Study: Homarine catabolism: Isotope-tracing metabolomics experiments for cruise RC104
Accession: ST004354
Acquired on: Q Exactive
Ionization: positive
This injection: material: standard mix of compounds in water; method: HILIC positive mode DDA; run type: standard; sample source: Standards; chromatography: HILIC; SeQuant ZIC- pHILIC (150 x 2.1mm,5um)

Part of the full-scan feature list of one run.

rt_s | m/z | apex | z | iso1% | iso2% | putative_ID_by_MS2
839 | 194.084 | 5.0e4 | - | - | - |
841 | 744.082 | 1.1e5 | 1 | 29 | 9 |
846 | 123.055 | 1.6e5 | - | - | - |
852 | 136.062 | 1.2e5 | - | - | - |
852 | 95.050 | 4.0e4 | - | - | - |
856 | 245.008 | 8.1e4 | 1 | 14 | 13 |
856 | 613.159 | 4.6e4 | - | - | - |
857 | 691.102 | 1.0e5 | - | - | - |
857 | 669.079 | 5.5e4 | 1 | 29 | 56 |
861 | 95.049 | 4.2e4 | - | - | - |
864 | 202.997 | 1.2e5 | 1 | 17 | 18 |
864 | 297.057 | 5.9e4 | - | - | - |
864 | 260.001 | 5.0e4 | - | - | - |
864 | 284.003 | 3.8e4 | - | - | - |
867 | 244.024 | 1.7e5 | - | - | - |
867 | 348.967 | 3.7e4 | 1 | 28 | 29 |
868 | 140.997 | 6.0e4 | - | - | - |
877 | 95.050 | 4.1e4 | - | - | - |
882 | 95.050 | 4.3e4 | - | - | - |
883 | 140.997 | 5.7e4 | - | - | - |
889 | 123.032 | 5.4e4 | - | - | - |
890 | 164.053 | 3.4e4 | - | - | - |
894 | 95.050 | 5.4e4 | - | - | - |
900 | 165.064 | 8.8e4 | - | - | - |
907 | 70.066 | 1.8e5 | - | - | - |
909 | 95.050 | 4.1e4 | - | - | - |
913 | 141.000 | 6.9e4 | - | - | - |
916 | 123.056 | 4.9e4 | - | - | - |
918 | 140.997 | 6.1e4 | - | - | - |
920 | 165.064 | 8.9e4 | - | - | - |
922 | 95.048 | 3.5e4 | - | - | - |
924 | 141.000 | 6.9e4 | - | - | - |
928 | 82.538 | 1.1e5 | - | - | - |
928 | 123.032 | 5.3e4 | - | - | - |
930 | 102.034 | 2.5e5 | - | - | - |
930 | 165.064 | 8.3e4 | - | - | - |
934 | 74.097 | 2.1e6 | - | - | - |
935 | 141.000 | 6.4e4 | - | - | - |
945 | 95.050 | 5.2e4 | - | - | - |
946 | 73.532 | 7.6e4 | - | - | - |
947 | 217.107 | 5.8e4 | - | - | - |
948 | 140.004 | 5.6e4 | - | - | - |
950 | 141.000 | 8.0e4 | - | - | - |
951 | 95.050 | 5.5e4 | - | - | - |
958 | 217.108 | 5.1e4 | - | - | - |
962 | 165.064 | 8.6e4 | - | - | - |
972 | 158.027 | 1.4e5 | - | - | - |
972 | 84.012 | 6.9e4 | - | - | - |
972 | 95.050 | 6.0e4 | - | - | - |
979 | 221.023 | 4.6e4 | - | - | - |
982 | 165.064 | 8.8e4 | - | - | - |
984 | 105.111 | 5.1e4 | - | - | - |
988 | 95.050 | 5.7e4 | - | - | - |
995 | 195.974 | 4.0e4 | - | - | - |
1003 | 104.107 | 3.9e6 | 1 | 0 | - |
1003 | 165.064 | 8.7e4 | - | - | - |
1006 | 105.111 | 1.9e5 | - | - | - |
1008 | 95.050 | 6.8e4 | - | - | - |
1010 | 60.064 | 1.1e5 | - | - | - |
1011 | 157.028 | 8.1e4 | - | - | - |
1013 | 181.048 | 4.3e4 | - | - | - |
1017 | 233.149 | 7.2e4 | 1 | 14 | - |
1017 | 244.111 | 6.2e4 | - | - | - |
1018 | 189.160 | 4.4e6 | - | - | - | C9H21N2O2+
1018 | 60.082 | 3.1e5 | - | - | - |
1018 | 144.138 | 1.0e5 | - | - | - |
1018 | 61.085 | 3.8e4 | - | - | - |
1019 | 130.086 | 9.7e4 | - | - | - | C6H12NO2+
1019 | 84.081 | 5.5e4 | - | - | - |
1019 | 215.175 | 4.0e4 | - | - | - |
1019 | 143.154 | 3.5e4 | - | - | - |
1021 | 141.139 | 7.5e4 | - | - | - |
1021 | 95.050 | 6.3e4 | - | - | - |
1022 | 190.163 | 4.0e5 | 1 | 6 | - |
1022 | 80.050 | 5.0e4 | - | - | - |
1026 | 95.050 | 7.6e4 | - | - | - |
1026 | 132.102 | 4.2e4 | - | - | - |
1026 | 143.081 | 3.8e4 | - | - | - |
1028 | 60.058 | 3.8e4 | - | - | - |
1029 | 141.000 | 8.4e4 | 1 | 19 | - |
1030 | 84.012 | 7.5e4 | - | - | - |
1044 | 84.012 | 7.1e4 | - | - | - |
1047 | 157.028 | 7.7e4 | - | - | - |
1047 | 95.050 | 7.2e4 | - | - | - |
1051 | 165.064 | 9.0e4 | - | - | - |
1059 | 95.546 | 3.7e4 | - | - | - |
1063 | 95.050 | 6.9e4 | - | - | - |
1084 | 73.532 | 7.1e4 | - | - | - |
1084 | 123.055 | 4.2e4 | - | - | - |
1087 | 95.050 | 9.1e4 | - | - | - |
1104 | 70.066 | 2.1e5 | - | - | - |
1105 | 95.050 | 9.1e4 | - | - | - |
1105 | 154.044 | 4.8e4 | - | - | - |
1109 | 165.064 | 9.4e4 | - | - | - |
1114 | 95.050 | 8.7e4 | - | - | - |
1119 | 98.995 | 4.1e4 | - | - | - |
1126 | 165.064 | 8.1e4 | - | - | - |
1128 | 123.055 | 4.1e4 | - | - | - |
1131 | 95.050 | 9.3e4 | - | - | - |
1135 | 123.032 | 4.9e4 | - | - | - |
1136 | 123.049 | 4.7e4 | - | - | - |
1142 | 95.049 | 8.6e4 | - | - | - |
1146 | 140.004 | 5.5e4 | - | - | - |
1149 | 165.064 | 7.8e4 | - | - | - |
1167 | 95.050 | 9.3e4 | - | - | - |
1167 | 123.049 | 5.5e4 | - | - | - |
1168 | 84.012 | 8.1e4 | - | - | - |
1170 | 119.040 | 3.4e4 | - | - | - |
1171 | 123.032 | 5.1e4 | - | - | - |
1180 | 95.050 | 1.0e5 | - | - | - |
1184 | 73.532 | 6.3e4 | - | - | - |
1187 | 165.064 | 8.1e4 | - | - | - |
1190 | 92.037 | 1.8e5 | - | - | - |
1192 | 217.106 | 4.4e4 | - | - | - |
1198 | 82.538 | 1.7e5 | - | - | - |
1202 | 95.050 | 1.1e5 | - | - | - |
1202 | 165.064 | 7.0e4 | - | - | - |
1205 | 119.040 | 3.5e4 | - | - | - |
1209 | 95.050 | 1.1e5 | 1 | 9 | - |
1209 | 84.012 | 8.0e4 | - | - | - |
1209 | 125.020 | 5.7e4 | 1 | 14 | - |
1225 | 165.064 | 9.3e4 | - | - | - |
1230 | 119.040 | 3.7e4 | - | - | - |
1232 | 84.012 | 7.0e4 | - | - | - |
1245 | 165.064 | 8.7e4 | - | - | - |
1253 | 73.532 | 7.0e4 | - | - | - |
1256 | 165.064 | 7.8e4 | - | - | - |
1257 | 95.050 | 1.2e5 | - | - | - |
1264 | 140.004 | 5.9e4 | - | - | - |
1268 | 95.050 | 1.3e5 | - | - | - |
1278 | 140.997 | 8.0e4 | - | - | - |
1280 | 165.064 | 7.6e4 | - | - | - |
1286 | 98.995 | 4.2e4 | - | - | - |
1291 | 95.050 | 1.3e5 | - | - | - |
1296 | 165.064 | 7.2e4 | - | - | - |
1307 | 140.004 | 5.4e4 | - | - | - |
1307 | 119.040 | 4.1e4 | - | - | - |
1308 | 165.064 | 7.5e4 | - | - | - |
1312 | 95.050 | 1.4e5 | - | - | - |
1315 | 165.064 | 7.3e4 | - | - | - |
1322 | 391.284 | 9.3e4 | - | - | - |
1322 | 73.532 | 7.0e4 | - | - | - |
1324 | 95.050 | 1.4e5 | - | - | - |
1324 | 173.992 | 4.1e4 | - | - | - |
1325 | 165.064 | 7.7e4 | - | - | - |
1330 | 70.066 | 2.2e5 | - | - | - |
1330 | 165.064 | 8.0e4 | - | - | - |
1337 | 391.284 | 8.4e4 | - | - | - |
1337 | 217.107 | 4.7e4 | - | - | - |
1349 | 165.064 | 7.8e4 | - | - | - |
1359 | 119.040 | 5.4e4 | - | - | - |
1363 | 84.012 | 9.6e4 | - | - | - |
1364 | 165.064 | 7.4e4 | - | - | - |
1366 | 217.089 | 3.9e4 | - | - | - |
1368 | 119.040 | 6.2e4 | - | - | - |
1370 | 120.972 | 4.9e4 | - | - | - |
1371 | 165.064 | 9.6e4 | - | - | - |
1377 | 75.100 | 1.2e5 | - | - | - |
1378 | 123.049 | 8.3e4 | - | - | - |
1378 | 164.080 | 3.5e4 | - | - | - |
1387 | 140.004 | 9.3e4 | - | - | - |
1389 | 165.068 | 1.2e6 | - | - | - |
1389 | 123.032 | 7.9e4 | - | - | - |
1393 | 165.064 | 8.9e4 | - | - | - |
1393 | 98.995 | 5.6e4 | - | - | - |
1394 | 118.035 | 3.1e5 | - | - | - |
1394 | 143.030 | 2.0e5 | - | - | - |
1394 | 212.986 | 3.5e4 | - | - | - |
1395 | 73.532 | 9.7e4 | - | - | - |
1395 | 198.009 | 8.1e4 | - | - | - |
1397 | 95.044 | 3.7e5 | - | - | - |
1397 | 140.004 | 1.1e5 | 1 | 16 | - |
1398 | 138.027 | 4.7e4 | - | - | - |
1398 | 312.016 | 3.5e4 | - | - | - |
1401 | 120.972 | 4.6e4 | - | - | - |
1403 | 123.055 | 3.5e4 | - | - | - |
1405 | 186.036 | 4.1e4 | - | - | - |
1406 | 84.012 | 1.7e5 | - | - | - |
1406 | 83.038 | 7.2e4 | - | - | - |
1409 | 118.035 | 4.4e5 | 1 | 16 | - |
1410 | 75.100 | 1.5e5 | - | - | - |
1412 | 157.979 | 7.5e4 | - | - | - |
1414 | 158.015 | 2.5e5 | - | - | - |
1414 | 83.038 | 6.5e4 | - | - | - |
1415 | 233.980 | 4.7e4 | - | - | - |
1416 | 140.004 | 9.6e4 | - | - | - |
1416 | 165.064 | 7.5e4 | - | - | - |
1421 | 158.015 | 2.6e5 | - | - | - |
1421 | 165.064 | 6.8e4 | - | - | - |
1423 | 118.035 | 4.9e5 | - | - | - |
1425 | 159.030 | 3.6e4 | - | - | - |
1427 | 102.034 | 2.9e5 | - | - | - |
1428 | 140.004 | 1.0e5 | - | - | - |
1431 | 158.015 | 3.0e5 | - | - | - |
1431 | 84.012 | 1.9e5 | - | - | - |
1431 | 159.030 | 3.7e4 | - | - | - |
1432 | 83.038 | 7.5e4 | - | - | - |
1433 | 165.064 | 7.6e4 | - | - | - |
1437 | 95.044 | 3.4e5 | - | - | - |
1439 | 156.983 | 6.8e4 | - | - | - |
